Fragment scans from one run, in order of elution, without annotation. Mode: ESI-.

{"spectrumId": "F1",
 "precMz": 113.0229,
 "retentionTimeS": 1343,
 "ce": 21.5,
 "peak_mz": [68.9942],
 "h": [100]}

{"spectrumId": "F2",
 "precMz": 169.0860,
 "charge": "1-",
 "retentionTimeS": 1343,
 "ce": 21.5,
 "peak_mz": [98.9010,125.0958,129.0013,169.0859],
 "h": [8,100,7,39]}

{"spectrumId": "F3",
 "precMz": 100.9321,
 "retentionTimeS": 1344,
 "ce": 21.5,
 "peak_mz": [99.9244,100.9245,100.9320,100.9444,101.0523],
 "h": [31,36,100,15,11]}

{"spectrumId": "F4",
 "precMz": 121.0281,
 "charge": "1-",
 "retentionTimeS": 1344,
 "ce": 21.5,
 "peak_mz": [62.6000,67.3888,71.1529,71.1569,121.0281],
 "h": [5,6,13,12,100]}

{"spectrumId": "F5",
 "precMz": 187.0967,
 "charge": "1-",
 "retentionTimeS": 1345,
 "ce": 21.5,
 "peak_mz": [59.0085,61.0357,125.0958,145.1058,158.8929,187.0968],
 "h": [3,3,49,3,5,100]}

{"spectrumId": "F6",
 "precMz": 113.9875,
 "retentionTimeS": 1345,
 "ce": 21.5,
 "peak_mz": [68.9942,69.9976,113.9873],
 "h": [100,79,18]}

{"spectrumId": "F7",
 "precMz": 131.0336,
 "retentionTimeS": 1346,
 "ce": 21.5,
 "peak_mz": [65.0168,87.0439,113.9250,131.0336],
 "h": [32,100,32,58]}

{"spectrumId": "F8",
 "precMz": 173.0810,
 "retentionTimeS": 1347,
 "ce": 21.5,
 "peak_mz": [59.0125,111.0801,113.9387,125.8798,129.0538,173.0809],
 "h": [10,58,8,7,8,100]}

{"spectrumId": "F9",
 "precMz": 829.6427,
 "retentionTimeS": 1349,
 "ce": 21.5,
 "peak_mz": [63.0532,85.8644,221.8714,279.2327,280.2365,281.2388,282.2415,323.2443,341.9608,367.3578,368.3606,369.3641,474.1564,531.6454,829.6425],
 "h": [3,3,3,47,62,38,8,3,4,7,15,16,4,4,100]}

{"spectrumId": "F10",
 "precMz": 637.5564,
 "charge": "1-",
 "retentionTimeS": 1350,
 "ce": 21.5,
 "peak_mz": [381.2430,537.8737,593.5677,637.5565],
 "h": [3,3,7,100]}

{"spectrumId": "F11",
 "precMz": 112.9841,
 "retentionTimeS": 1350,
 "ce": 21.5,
 "peak_mz": [68.9942,112.9841],
 "h": [100,10]}

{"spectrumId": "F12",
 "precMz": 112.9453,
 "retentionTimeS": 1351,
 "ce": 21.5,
 "peak_mz": [68.9942],
 "h": [100]}

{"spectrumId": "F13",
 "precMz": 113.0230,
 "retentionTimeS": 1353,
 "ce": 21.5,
 "peak_mz": [68.9942],
 "h": [100]}

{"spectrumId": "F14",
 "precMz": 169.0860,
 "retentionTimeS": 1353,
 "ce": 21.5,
 "peak_mz": [52.4829,55.7358,56.2259,69.5705,70.8441,75.1243,125.0957,140.8508,141.3971,161.2508,169.0858],
 "h": [6,7,7,8,46,7,100,8,7,7,40]}

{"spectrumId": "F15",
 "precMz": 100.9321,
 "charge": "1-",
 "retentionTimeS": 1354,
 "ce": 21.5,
 "peak_mz": [60.0704,100.9322],
 "h": [3,100]}

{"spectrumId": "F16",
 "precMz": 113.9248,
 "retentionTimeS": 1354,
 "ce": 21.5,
 "peak_mz": [68.9942,69.9976,113.9249],
 "h": [97,100,36]}

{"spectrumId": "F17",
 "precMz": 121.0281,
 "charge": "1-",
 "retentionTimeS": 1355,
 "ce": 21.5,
 "peak_mz": [62.2329,70.4820,73.1427,76.6677,113.4309,121.0281],
 "h": [4,22,3,3,3,100]}

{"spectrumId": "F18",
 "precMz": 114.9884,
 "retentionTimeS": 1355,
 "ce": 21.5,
 "peak_mz": [66.8936,68.0742,68.9942,97.9298,99.9241,114.9888],
 "h": [9,10,98,14,100,13]}

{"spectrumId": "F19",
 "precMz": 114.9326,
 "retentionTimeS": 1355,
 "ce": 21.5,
 "peak_mz": [68.9942,72.0208,77.9936,99.9243,114.9326],
 "h": [71,6,6,54,100]}

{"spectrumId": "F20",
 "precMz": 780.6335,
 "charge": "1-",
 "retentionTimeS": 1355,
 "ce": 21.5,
 "peak_mz": [68.9942,112.9842],
 "h": [13,100]}

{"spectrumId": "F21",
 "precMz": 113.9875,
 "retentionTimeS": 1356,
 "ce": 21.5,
 "peak_mz": [59.0486,68.9942,69.9976,97.9298,113.9873],
 "h": [4,100,81,5,13]}

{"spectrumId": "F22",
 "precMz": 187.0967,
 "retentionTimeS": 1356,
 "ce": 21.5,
 "peak_mz": [125.0957,142.8959,143.8975,158.8921,159.8928,187.0967],
 "h": [41,5,13,9,13,100]}

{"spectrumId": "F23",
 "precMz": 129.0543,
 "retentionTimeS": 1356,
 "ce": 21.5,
 "peak_mz": [85.0278,126.8727,129.0546],
 "h": [100,54,53]}

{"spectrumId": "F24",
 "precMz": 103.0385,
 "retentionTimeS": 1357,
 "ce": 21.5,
 "peak_mz": [57.0330,59.0486,100.9241,103.0384],
 "h": [100,23,19,33]}

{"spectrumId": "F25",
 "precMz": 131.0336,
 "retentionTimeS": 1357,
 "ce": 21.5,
 "peak_mz": [85.0642,87.0436,99.9244,113.9250,131.0342],
 "h": [28,70,45,100,36]}

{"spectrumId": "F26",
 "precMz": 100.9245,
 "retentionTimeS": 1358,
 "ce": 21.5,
 "peak_mz": [62.8944,100.9245],
 "h": [3,100]}

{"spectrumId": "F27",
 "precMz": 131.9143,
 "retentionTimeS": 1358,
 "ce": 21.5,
 "peak_mz": [61.3534,71.1538,71.1574,96.2628,99.9243,100.9323,115.9193,128.1773],
 "h": [3,4,10,2,12,4,100,2]}

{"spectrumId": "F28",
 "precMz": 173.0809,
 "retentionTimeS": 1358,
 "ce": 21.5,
 "peak_mz": [54.0052,59.0121,71.0107,96.8541,99.9242,111.0802,115.9191,116.9272,129.0908,129.8776,173.0809],
 "h": [5,10,31,6,11,52,10,10,7,6,100]}

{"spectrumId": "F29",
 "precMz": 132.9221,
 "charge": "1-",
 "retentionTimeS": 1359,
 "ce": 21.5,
 "peak_mz": [100.9322,115.9193,116.9194,132.9221],
 "h": [5,100,4,21]}

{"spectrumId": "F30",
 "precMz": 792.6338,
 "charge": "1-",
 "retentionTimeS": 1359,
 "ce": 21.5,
 "peak_mz": [68.9942,112.9842,219.0663],
 "h": [13,100,2]}

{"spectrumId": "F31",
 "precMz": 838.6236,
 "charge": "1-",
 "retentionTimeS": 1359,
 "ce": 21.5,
 "peak_mz": [100.9320,115.9191,158.9743,260.2100,282.2326],
 "h": [18,38,100,2,2]}

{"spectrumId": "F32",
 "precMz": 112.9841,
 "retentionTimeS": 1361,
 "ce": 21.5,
 "peak_mz": [68.9942,112.9841],
 "h": [100,10]}

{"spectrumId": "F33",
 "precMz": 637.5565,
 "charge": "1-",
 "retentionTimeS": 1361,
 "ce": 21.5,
 "peak_mz": [320.3212,359.0057,407.2880,436.7761,527.4422,593.5660,637.5563],
 "h": [2,2,2,2,2,6,100]}

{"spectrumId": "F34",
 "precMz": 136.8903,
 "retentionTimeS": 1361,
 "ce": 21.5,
 "peak_mz": [93.0329,93.0443,136.8905],
 "h": [22,12,100]}

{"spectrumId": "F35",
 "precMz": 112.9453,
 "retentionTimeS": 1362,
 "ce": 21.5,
 "peak_mz": [68.9942],
 "h": [100]}

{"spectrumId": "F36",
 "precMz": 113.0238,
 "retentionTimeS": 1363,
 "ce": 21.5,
 "peak_mz": [68.9942],
 "h": [100]}

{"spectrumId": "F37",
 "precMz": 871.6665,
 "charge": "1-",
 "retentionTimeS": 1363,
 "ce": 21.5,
 "peak_mz": [63.9872,96.0927,150.8790,323.8355,332.0583,334.1677,395.9065,435.4393,777.7472],
 "h": [90,82,89,84,95,89,100,98,97]}

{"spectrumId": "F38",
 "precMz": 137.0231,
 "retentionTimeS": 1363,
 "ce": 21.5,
 "peak_mz": [63.8828,93.0332,93.0442,102.9348,137.0230],
 "h": [13,83,44,15,100]}

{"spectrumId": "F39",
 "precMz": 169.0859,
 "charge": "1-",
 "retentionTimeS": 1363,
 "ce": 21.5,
 "peak_mz": [71.0487,104.9482,125.0958,169.0860],
 "h": [9,5,100,37]}

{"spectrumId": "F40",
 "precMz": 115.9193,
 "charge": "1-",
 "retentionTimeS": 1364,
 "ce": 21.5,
 "peak_mz": [99.9243,115.9193],
 "h": [11,100]}

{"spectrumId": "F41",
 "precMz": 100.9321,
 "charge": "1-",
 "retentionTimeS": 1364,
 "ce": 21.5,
 "peak_mz": [99.9243,100.9245,100.9321,100.9443],
 "h": [32,38,100,19]}

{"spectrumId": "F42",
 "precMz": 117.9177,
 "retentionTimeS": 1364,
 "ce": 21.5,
 "peak_mz": [99.9242,100.9242,101.9226,117.9178],
 "h": [100,12,4,32]}

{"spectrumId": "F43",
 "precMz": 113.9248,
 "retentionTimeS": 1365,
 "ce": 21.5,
 "peak_mz": [59.0486,68.9942,69.9975,97.9298,113.9248],
 "h": [3,100,99,10,99]}

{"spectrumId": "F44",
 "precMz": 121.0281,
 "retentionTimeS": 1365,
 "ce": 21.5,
 "peak_mz": [53.3849,68.2833,71.1556,71.1593,77.4433,92.2204,99.3127,121.0281],
 "h": [3,3,13,6,3,3,3,100]}

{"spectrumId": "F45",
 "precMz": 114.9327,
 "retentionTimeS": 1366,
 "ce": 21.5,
 "peak_mz": [68.9941,97.9299,99.9242,114.9326],
 "h": [34,10,60,100]}

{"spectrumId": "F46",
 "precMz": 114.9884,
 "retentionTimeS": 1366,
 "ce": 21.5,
 "peak_mz": [50.9406,61.9954,68.9943,97.9298,99.9243,114.9883],
 "h": [3,3,43,21,100,5]}

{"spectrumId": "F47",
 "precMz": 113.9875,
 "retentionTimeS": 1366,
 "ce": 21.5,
 "peak_mz": [57.0331,68.9942,69.9976,97.9299,113.9874],
 "h": [3,100,94,9,18]}

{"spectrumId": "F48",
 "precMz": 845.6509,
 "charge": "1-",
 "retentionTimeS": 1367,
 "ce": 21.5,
 "peak_mz": [122.9159,128.1549,519.4554,632.8007,730.4861,788.3389],
 "h": [83,77,89,78,90,100]}

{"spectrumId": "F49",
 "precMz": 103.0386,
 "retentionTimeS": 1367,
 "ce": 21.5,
 "peak_mz": [57.0330,59.0487,100.9242,103.0387],
 "h": [100,28,24,31]}

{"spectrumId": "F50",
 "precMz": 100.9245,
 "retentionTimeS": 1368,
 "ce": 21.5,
 "peak_mz": [99.9243,100.9245,100.9321,100.9442,100.9660],
 "h": [33,38,100,18,1]}

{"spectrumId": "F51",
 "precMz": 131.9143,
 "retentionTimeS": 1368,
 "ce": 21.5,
 "peak_mz": [99.9243,100.9323,115.9193],
 "h": [14,7,100]}

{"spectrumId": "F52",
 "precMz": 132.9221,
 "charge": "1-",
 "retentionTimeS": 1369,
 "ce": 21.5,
 "peak_mz": [100.9321,115.9193,116.9195,132.9221],
 "h": [7,100,4,18]}

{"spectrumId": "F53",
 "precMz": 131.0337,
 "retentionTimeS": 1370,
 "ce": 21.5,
 "peak_mz": [50.0798,69.9490,69.9532,70.0046,87.0436,99.9243,113.9247,131.0337],
 "h": [9,92,15,8,31,51,100,31]}

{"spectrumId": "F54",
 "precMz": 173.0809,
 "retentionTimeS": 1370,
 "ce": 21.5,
 "peak_mz": [59.0122,99.9242,111.0802,115.9193,116.9271,129.8774,145.0851,161.9876,173.0808],
 "h": [11,19,64,19,19,19,10,8,100]}

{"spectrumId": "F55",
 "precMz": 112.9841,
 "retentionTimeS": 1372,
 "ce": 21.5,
 "peak_mz": [68.9942,112.9841],
 "h": [100,11]}

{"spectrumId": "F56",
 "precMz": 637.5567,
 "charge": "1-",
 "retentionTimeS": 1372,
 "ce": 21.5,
 "peak_mz": [132.0761,141.8129,152.9922,593.5674,637.5557],
 "h": [3,3,3,8,100]}

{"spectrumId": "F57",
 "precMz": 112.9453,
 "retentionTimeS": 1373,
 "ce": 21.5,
 "peak_mz": [68.9942],
 "h": [100]}

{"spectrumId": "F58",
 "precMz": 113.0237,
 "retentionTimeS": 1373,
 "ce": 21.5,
 "peak_mz": [68.9942],
 "h": [100]}

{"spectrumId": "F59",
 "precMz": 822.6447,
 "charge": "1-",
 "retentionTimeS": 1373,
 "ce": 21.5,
 "peak_mz": [68.9941,112.9841,158.9743],
 "h": [12,100,3]}

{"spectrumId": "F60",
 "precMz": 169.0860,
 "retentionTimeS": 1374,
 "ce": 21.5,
 "peak_mz": [71.0487,125.0957,169.0858],
 "h": [10,100,30]}

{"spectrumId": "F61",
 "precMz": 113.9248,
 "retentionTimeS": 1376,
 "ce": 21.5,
 "peak_mz": [54.9749,57.0331,68.9942,69.9976,70.0344,70.0387,71.0789,97.9300,113.9248],
 "h": [2,2,100,92,8,17,2,5,84]}

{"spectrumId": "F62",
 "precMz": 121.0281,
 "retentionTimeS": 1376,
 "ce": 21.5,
 "peak_mz": [72.2299,87.7504,96.2190,97.2630,97.2694,110.9517,121.0280],
 "h": [3,3,3,6,7,3,100]}

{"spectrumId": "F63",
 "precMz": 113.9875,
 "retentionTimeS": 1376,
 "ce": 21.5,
 "peak_mz": [59.0487,68.9942,69.9975,70.0565,97.9297,108.0404,113.9875],
 "h": [3,100,90,2,9,3,21]}

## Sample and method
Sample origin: Solanum lycopersicum
Mass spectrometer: Thermo Q Exactive Plus Orbitrap
Study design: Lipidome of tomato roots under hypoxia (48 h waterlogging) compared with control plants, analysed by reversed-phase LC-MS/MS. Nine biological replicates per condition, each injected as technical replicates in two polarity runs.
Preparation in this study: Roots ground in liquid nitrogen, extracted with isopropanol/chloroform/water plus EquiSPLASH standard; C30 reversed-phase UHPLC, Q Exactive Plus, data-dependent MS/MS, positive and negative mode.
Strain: Moneymaker
Extract: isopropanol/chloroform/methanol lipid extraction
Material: roots
Treatment: control (no waterlogging)
Method: C30 reversed phase, negative mode
Project: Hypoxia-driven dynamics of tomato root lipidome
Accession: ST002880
